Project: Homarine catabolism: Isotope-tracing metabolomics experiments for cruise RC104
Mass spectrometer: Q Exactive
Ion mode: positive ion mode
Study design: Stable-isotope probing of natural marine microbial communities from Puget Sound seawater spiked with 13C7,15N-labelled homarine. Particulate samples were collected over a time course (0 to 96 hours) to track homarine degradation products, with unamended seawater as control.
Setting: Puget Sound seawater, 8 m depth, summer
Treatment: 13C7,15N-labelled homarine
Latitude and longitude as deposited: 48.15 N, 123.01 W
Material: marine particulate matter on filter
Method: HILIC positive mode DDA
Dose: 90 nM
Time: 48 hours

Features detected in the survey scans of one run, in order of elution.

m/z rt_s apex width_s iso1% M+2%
216.0662 391 9.6e3 34 - -
148.9933 392 4.3e4 5 - -
69.0454 392 3.8e4 64 - -
268.1036 392 2.3e4 17 - -
157.1698 392 1.6e4 70 - -
101.0713 392 1.6e4 20 - -
192.9443 392 1.5e4 6 - -
99.0920 392 1.4e4 17 - -
123.9408 392 1.3e4 30 - -
240.1452 392 9.8e3 6 - -
110.0602 392 8.5e3 71 - -
106.0528 393 2.9e4 86 - -
154.0860 393 1.1e4 56 - -
96.0641 393 1.1e4 28 - -
276.1551 393 1.0e4 16 - -
213.0936 393 9.4e3 18 - -
174.1123 394 2.8e4 20 - -
274.2735 394 2.2e4 67 - -
146.0431 394 2.1e4 8 - -
138.0253 394 1.4e4 7 - -
215.0886 394 1.2e4 13 - -
212.0738 394 1.1e4 18 - -
216.0950 394 9.4e3 24 - -
316.1878 394 8.5e3 8 - -
147.0914 396 2.9e4 70 - -
83.0658 396 2.5e4 35 - -
205.1181 396 1.9e4 29 - -
186.1123 396 1.8e4 27 - -
177.0544 396 1.2e4 21 - -
87.0558 396 1.0e4 15 - -
105.0687 396 1.0e4 10 - -
227.1387 396 1.0e4 29 - -
316.2840 396 8.6e3 37 - -
138.0444 397 4.6e4 10 - -
84.0579 397 4.1e4 31 - -
162.1120 397 1.5e4 17 - -
170.1286 397 1.3e4 23 - -
244.2632 397 1.2e4 41 - -
192.1016 397 1.0e4 17 - -
355.3678 397 9.5e3 36 - -
